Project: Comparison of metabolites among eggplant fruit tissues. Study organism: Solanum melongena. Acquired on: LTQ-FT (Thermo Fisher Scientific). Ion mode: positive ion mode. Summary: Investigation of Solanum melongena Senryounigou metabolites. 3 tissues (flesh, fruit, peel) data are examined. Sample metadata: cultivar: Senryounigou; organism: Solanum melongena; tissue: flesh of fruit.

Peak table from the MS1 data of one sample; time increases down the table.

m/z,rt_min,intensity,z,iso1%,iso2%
1121.731,51.67,1.0e3,-,-,-
1120.780,51.67,5.0e2,-,-,-
559.386,51.67,4.9e2,-,-,-
1103.755,51.73,7.8e2,-,-,-
1102.831,51.73,7.5e2,-,-,-
1101.868,51.73,4.1e2,-,-,-
541.282,51.77,9.7e2,-,-,-
1118.552,51.77,7.8e2,-,-,-
379.031,51.77,4.0e2,-,-,-
1118.577,51.82,5.5e2,-,-,-
1125.564,51.82,4.5e2,-,-,-
1147.759,51.87,9.2e2,-,-,-
1119.636,51.87,8.1e2,-,-,-
810.372,51.87,7.8e2,-,-,-
817.468,51.87,6.5e2,-,-,-
819.521,51.87,5.7e2,-,-,-
817.424,51.87,4.7e2,-,-,-
236.178,51.87,4.2e2,-,-,-
615.499,51.92,1.0e3,-,-,-
1218.667,51.92,5.7e2,2,210,-
609.243,51.92,4.6e2,-,-,-
1101.640,51.97,1.8e3,-,-,-
540.612,51.97,1.8e3,-,-,-
1101.506,51.97,7.0e2,-,-,-
810.941,51.97,6.4e2,-,-,-
701.513,51.97,6.0e2,-,-,-
611.288,51.97,5.7e2,-,-,-
778.582,51.97,5.0e2,-,-,-
609.268,52.02,8.6e2,-,-,-
956.631,52.02,8.0e2,-,-,-
1133.657,52.02,6.0e2,-,-,-
688.499,52.02,5.3e2,-,-,-
1120.817,52.02,4.8e2,-,-,-
834.590,52.02,4.2e2,-,-,-
1101.751,52.07,2.6e3,-,-,-
304.640,52.07,5.4e2,-,-,-
1118.936,52.07,4.8e2,-,-,-
569.828,52.12,5.0e2,-,-,-
188.014,52.12,4.7e2,-,-,-
376.061,52.12,4.2e2,-,-,-
817.541,52.12,4.1e2,-,-,-
1103.584,52.16,5.6e2,-,-,-
810.961,52.21,6.8e2,-,-,-
570.827,52.21,6.3e2,-,-,-
188.017,52.21,6.1e2,-,-,-
834.495,52.26,6.6e2,-,-,-
707.397,52.26,6.0e2,-,-,-
249.206,52.26,5.5e2,-,-,-
1087.681,52.26,4.2e2,-,-,-
1118.850,52.31,8.3e2,-,-,-
1120.780,52.31,6.4e2,-,-,-
376.054,52.31,5.6e2,-,-,-
1101.871,52.31,5.6e2,-,-,-
1103.540,52.31,4.8e2,-,-,-
610.298,52.31,4.6e2,-,-,-
379.045,52.31,4.6e2,-,-,-
391.292,52.36,3.5e2,-,-,-
1102.754,52.40,1.6e3,-,-,-
1101.535,52.40,1.6e3,-,-,-
1119.557,52.40,7.4e2,-,-,-
1140.743,52.40,5.9e2,-,-,-
699.496,52.45,4.9e2,-,-,-
377.036,52.45,4.1e2,-,-,-
235.189,52.45,3.7e2,-,-,-
378.039,52.50,1.7e3,-,-,-
376.019,52.50,1.3e3,-,-,-
1102.582,52.50,1.2e3,-,-,-
188.018,52.50,6.6e2,-,-,-
810.328,52.50,5.0e2,-,-,-
379.032,52.50,4.7e2,-,-,-
1101.476,52.50,4.5e2,-,-,-
236.186,52.50,4.5e2,-,-,-
1101.906,52.50,4.3e2,-,-,-
1101.613,52.55,1.7e3,-,-,-
1103.796,52.60,7.1e2,-,-,-
1133.710,52.60,3.7e2,-,-,-
1119.855,52.60,3.6e2,-,-,-
1102.287,52.60,3.5e2,-,-,-
391.295,52.60,3.4e2,-,-,-
1101.579,52.65,1.6e3,-,-,-
1139.571,52.65,6.1e2,-,-,-
189.015,52.65,4.7e2,-,-,-
1101.505,52.65,3.5e2,3,216,-
1084.690,52.65,3.0e2,-,-,-
550.802,52.69,5.8e2,-,-,-
1102.619,52.75,1.3e3,-,-,-
1123.901,52.75,3.9e2,-,-,-
1101.646,52.80,1.6e3,-,-,-
236.180,52.80,3.6e2,-,-,-
376.019,52.85,1.1e3,-,-,-
117.589,52.85,5.1e2,-,-,-
610.259,52.85,4.8e2,-,-,-
378.039,52.89,1.8e3,-,-,-
378.016,52.89,1.0e3,-,-,-
1102.538,52.89,8.9e2,-,-,-
1118.850,52.89,6.6e2,-,-,-
308.001,52.94,6.2e2,-,-,-
1132.701,52.94,5.8e2,-,-,-
1124.790,52.94,5.4e2,-,-,-
1103.834,52.94,3.6e2,-,-,-
304.641,52.99,6.2e2,-,-,-
1103.634,52.99,5.6e2,-,-,-
117.590,52.99,4.1e2,-,-,-
189.015,53.04,3.6e2,-,-,-
1102.909,53.04,3.0e2,-,-,-
1083.688,53.09,6.2e2,-,-,-
571.472,53.09,4.6e2,-,-,-
834.591,53.09,4.0e2,-,-,-
704.522,53.14,4.6e2,-,-,-
1120.645,53.14,4.2e2,-,-,-
1119.857,53.14,4.2e2,-,-,-
1087.678,53.14,3.8e2,-,-,-
811.917,53.19,5.2e2,-,-,-
551.853,53.19,4.2e2,-,-,-
610.210,53.19,3.3e2,-,-,-
380.048,53.19,2.4e2,-,-,-
1141.615,53.24,3.2e2,-,-,-
1102.875,53.29,4.5e2,-,-,-
1119.633,53.34,7.1e2,-,-,-
1121.640,53.34,5.9e2,-,-,-
1123.323,53.39,4.2e2,-,-,-
1119.659,53.44,6.1e2,-,-,-
189.015,53.44,3.9e2,-,-,-
378.016,53.49,9.6e2,-,-,-
256.264,53.49,8.3e2,-,-,-
1103.540,53.49,5.8e2,-,-,-
377.036,53.54,3.9e2,-,-,-
1120.783,53.59,5.6e2,-,-,-
377.033,53.64,4.3e2,-,-,-
379.031,53.64,3.7e2,-,-,-
1139.699,53.69,1.1e3,-,-,-
559.855,53.69,4.4e2,-,-,-
378.016,53.74,1.0e3,-,-,-
610.259,53.74,4.7e2,-,-,-
382.029,53.74,4.5e2,-,-,-
885.512,53.74,4.2e2,-,-,-
1120.815,53.74,3.4e2,-,-,-
1124.708,53.79,2.6e3,-,-,-
1124.596,53.79,8.7e2,-,-,-
1140.572,53.79,6.2e2,-,-,-
778.538,53.79,5.7e2,-,-,-
1103.619,53.79,5.1e2,-,-,-
1124.365,53.79,3.8e2,-,-,-
764.538,53.84,1.5e3,-,-,-
308.001,53.84,6.1e2,-,-,-
282.278,53.89,2.2e3,-,-,-
1038.484,53.89,1.2e3,1,74,-
376.032,53.89,8.3e2,-,-,-
559.344,53.89,4.8e2,-,-,-
1125.712,53.94,1.3e3,-,-,-
897.576,53.94,7.9e2,-,-,-
810.372,53.94,6.8e2,-,-,-
699.596,53.94,5.8e2,-,-,-
885.587,53.94,4.8e2,-,-,-
117.589,53.94,4.1e2,-,-,-
1103.723,53.99,1.5e3,-,-,-
680.480,53.99,6.3e2,-,-,-
1101.395,53.99,3.1e2,-,-,-
1040.481,54.04,1.1e3,1,77,-
282.274,54.04,9.7e2,-,-,-
694.496,54.04,9.6e2,-,-,-
282.288,54.04,4.5e2,-,-,-
871.477,54.04,4.0e2,-,-,-
899.635,54.09,9.3e2,-,-,-
750.522,54.09,7.1e2,-,-,-
704.523,54.09,6.0e2,-,-,-
897.519,54.09,4.6e2,-,-,-
378.039,54.13,1.3e3,-,-,-
1494.476,54.13,7.2e2,-,-,-
1133.882,54.13,4.6e2,-,-,-
897.681,54.13,4.4e2,-,-,-
236.179,54.13,4.0e2,-,-,-
1101.603,54.18,6.8e2,-,-,-
235.169,54.18,4.6e2,-,-,-
871.516,54.18,4.2e2,-,-,-
377.024,54.18,3.1e2,-,-,-
1120.696,54.23,6.9e2,-,-,-
1120.782,54.23,6.2e2,-,-,-
898.684,54.23,5.5e2,-,-,-
663.453,54.28,5.3e2,-,-,-
561.831,54.28,5.0e2,-,-,-
561.790,54.28,3.6e2,-,-,-
561.842,54.28,3.6e2,-,-,-
1118.600,54.28,3.2e2,-,-,-
1123.935,54.28,2.7e2,-,-,-
1124.626,54.33,1.2e3,1,44,-
1133.571,54.33,5.8e2,-,-,-
378.045,54.33,5.2e2,-,-,-
376.061,54.33,3.0e2,-,-,-
1123.738,54.38,1.4e3,-,-,-
1125.764,54.38,5.7e2,-,-,-
609.243,54.38,3.4e2,-,-,-
1133.712,54.43,1.7e3,-,-,-
765.542,54.43,7.2e2,-,-,-
610.298,54.43,3.8e2,-,-,-
236.184,54.53,1.5e3,-,-,-
1102.631,54.53,6.8e2,-,-,-
1102.583,54.53,6.1e2,-,-,-
382.029,54.53,5.9e2,-,-,-
885.610,54.53,4.6e2,-,-,-
1141.613,54.53,3.9e2,-,-,-
117.589,54.53,3.3e2,-,-,-
562.322,54.58,8.6e2,-,-,-
559.344,54.58,5.6e2,-,-,-
1101.873,54.58,3.7e2,-,-,-
561.780,54.58,3.5e2,-,-,-
376.019,54.63,9.0e2,-,-,-
1123.434,54.63,6.4e2,-,-,-
1123.867,54.63,5.2e2,-,-,-
1119.558,54.63,4.6e2,-,-,-
304.640,54.63,4.2e2,-,-,-
610.211,54.63,4.0e2,-,-,-
377.033,54.63,3.9e2,-,-,-
1132.536,54.63,3.9e2,-,-,-
378.040,54.68,1.4e3,-,-,-
1134.710,54.68,1.2e3,-,-,-
714.585,54.68,1.1e3,1,48,-
714.611,54.68,7.6e2,-,-,-
1102.608,54.68,7.5e2,-,-,-
1126.714,54.68,5.4e2,-,-,-
375.999,54.68,4.1e2,-,-,-
1118.577,54.68,3.4e2,-,-,-
714.519,54.73,2.0e3,1,49,-
1133.793,54.73,1.7e3,1,48,-
235.177,54.73,1.4e3,-,-,-
1428.096,54.73,7.4e2,-,-,-
1118.855,54.73,6.7e2,-,-,-
308.001,54.73,6.3e2,-,-,-
561.843,54.73,4.6e2,-,-,-
188.018,54.73,4.3e2,-,-,-
886.610,54.73,3.8e2,-,-,-
1134.883,54.73,3.5e2,-,-,-
1133.835,54.78,1.4e3,1,44,-
1489.081,54.78,1.1e3,-,-,-
714.502,54.78,1.0e3,1,48,-
1133.584,54.78,7.0e2,-,-,-
778.538,54.78,6.3e2,-,-,-
566.862,54.78,6.2e2,-,-,-
872.554,54.78,6.1e2,-,-,-
1119.632,54.78,5.0e2,-,-,-
1134.662,54.78,4.8e2,-,-,-
1139.783,54.78,4.2e2,-,-,-
714.571,54.82,9.5e2,1,66,-
1118.598,54.82,5.2e2,1,67,-
792.501,54.82,5.0e2,-,-,-
1135.750,54.87,1.5e3,-,-,-
1147.759,54.87,9.5e2,-,-,-
1083.687,54.87,4.9e2,-,-,-
613.445,54.87,3.8e2,-,-,-
613.458,54.92,9.8e2,-,-,-
687.496,54.92,4.9e2,-,-,-
566.350,54.92,4.8e2,-,-,-
806.579,54.97,1.9e3,1,50,-
1490.086,54.97,1.0e3,-,-,-
1133.665,54.97,9.0e2,-,-,-
1383.808,54.97,7.0e2,-,-,-
845.588,54.97,6.0e2,-,-,-
793.548,54.97,5.0e2,-,-,-
378.012,54.97,3.5e2,-,-,-
379.031,55.02,4.3e2,-,-,-
793.589,55.02,3.7e2,-,-,-
775.536,55.07,2.2e3,1,61,-
1124.588,55.07,1.0e3,-,-,-
792.521,55.07,8.9e2,-,-,-
1101.608,55.07,8.2e2,-,-,-
792.479,55.07,5.1e2,-,-,-
1102.836,55.07,5.0e2,-,-,-
378.016,55.12,9.8e2,-,-,-
1132.569,55.12,8.8e2,-,-,-
1124.822,55.12,7.7e2,-,-,-
885.584,55.12,4.4e2,-,-,-
887.573,55.12,3.0e2,-,-,-
376.019,55.17,7.7e2,-,-,-
1124.838,55.17,5.0e2,-,-,-
642.211,55.22,1.5e3,-,-,-
1123.785,55.22,1.1e3,-,-,-
1125.600,55.22,6.1e2,-,-,-
1133.875,55.22,5.7e2,-,-,-
1125.517,55.27,5.8e2,-,-,-
1124.476,55.32,5.4e2,-,-,-
885.606,55.32,5.0e2,-,-,-
1123.737,55.37,2.0e3,1,88,39
1123.510,55.37,2.0e3,-,-,-
1133.618,55.37,6.9e2,-,-,-
1133.571,55.37,5.1e2,-,-,-
1103.757,55.37,4.3e2,-,-,-
236.179,55.37,4.1e2,-,-,-
117.589,55.37,3.3e2,-,-,-
887.558,55.42,9.2e2,-,-,-
561.831,55.42,5.7e2,-,-,-
561.790,55.42,3.8e2,-,-,-
810.385,55.47,2.8e2,-,-,-
378.016,55.57,8.7e2,-,-,-
1125.562,55.57,6.7e2,-,-,-
1141.616,55.57,5.2e2,-,-,-
1119.634,55.57,4.1e2,-,-,-
117.589,55.57,3.8e2,-,-,-
1120.790,55.57,3.4e2,-,-,-
1123.394,55.57,3.0e2,-,-,-
236.188,55.57,2.9e2,-,-,-
1126.684,55.62,1.3e3,-,-,-
844.689,55.62,6.3e2,-,-,-
810.373,55.62,5.1e2,-,-,-
1134.640,55.67,4.8e2,-,-,-
235.169,55.67,3.7e2,-,-,-
1124.833,55.72,5.7e2,-,-,-
1125.788,55.77,6.0e2,-,-,-
1118.857,55.77,4.7e2,-,-,-
708.468,55.77,4.0e2,-,-,-
1124.628,55.82,1.4e3,-,-,-
842.672,55.82,1.2e3,-,-,-
810.459,55.82,4.7e2,-,-,-
308.001,55.87,7.9e2,-,-,-
1123.472,55.87,6.7e2,-,-,-
1147.759,55.87,4.8e2,-,-,-
562.332,55.87,4.3e2,-,-,-
1123.739,55.92,2.1e3,-,-,-
1124.513,55.92,1.4e3,-,-,-
702.507,55.92,1.1e3,-,-,-
887.573,55.92,4.1e2,-,-,-
1139.782,55.97,6.6e2,-,-,-
1123.435,55.97,5.9e2,-,-,-
561.801,55.97,4.9e2,-,-,-
1133.535,55.97,3.6e2,-,-,-
726.507,56.02,1.0e3,-,-,-
607.265,56.02,4.4e2,-,-,-
377.032,56.02,3.7e2,-,-,-
570.826,56.02,3.4e2,-,-,-
561.820,56.07,1.0e3,-,-,-
843.677,56.07,5.2e2,-,-,-
569.816,56.07,2.7e2,-,-,-
1123.900,56.12,5.8e2,-,-,-
1102.639,56.12,5.4e2,-,-,-
436.276,56.12,3.2e2,-,-,-
378.016,56.17,8.4e2,-,-,-
872.527,56.17,6.2e2,-,-,-
708.470,56.17,5.5e2,-,-,-
810.895,56.17,4.1e2,-,-,-
871.499,56.22,5.9e2,-,-,-
1124.439,56.22,3.9e2,-,-,-
1132.920,56.22,3.3e2,-,-,-
1102.717,56.27,2.5e3,-,-,-
236.184,56.27,1.3e3,-,-,-
609.230,56.27,4.1e2,-,-,-
1101.554,56.27,3.4e2,-,-,-
561.810,56.27,3.0e2,-,-,-
810.960,56.27,2.7e2,-,-,-
1125.711,56.32,1.6e3,1,40,-
871.626,56.32,1.1e3,-,-,-
1101.639,56.32,6.5e2,-,-,-
871.652,56.32,4.3e2,-,-,-
561.790,56.32,3.9e2,-,-,-
1141.615,56.38,4.7e2,-,-,-
871.600,56.43,1.4e3,1,80,-
1124.627,56.43,1.3e3,1,56,-
727.510,56.43,4.1e2,-,-,-
872.629,56.48,8.9e2,-,-,-
376.019,56.48,7.5e2,-,-,-
435.788,56.48,3.9e2,-,-,-
871.552,56.53,1.6e3,1,57,-
568.428,56.53,1.3e3,-,-,-
1103.719,56.53,1.2e3,-,-,-
872.652,56.53,4.6e2,-,-,-
714.519,56.58,1.6e3,1,35,86
1125.831,56.58,3.9e2,-,-,-
872.529,56.63,2.6e3,-,-,-
1132.792,56.63,2.3e3,-,-,-
834.540,56.63,1.6e3,-,-,-
1141.706,56.63,1.0e3,-,-,-
714.485,56.63,8.8e2,1,56,-
569.827,56.63,8.6e2,-,-,-
569.816,56.63,8.4e2,-,-,-
569.806,56.63,6.1e2,-,-,-
743.487,56.68,2.1e3,-,-,-
1132.832,56.68,1.9e3,-,-,-
378.016,56.73,1.4e3,-,-,-
1147.759,56.86,1.4e3,-,-,-
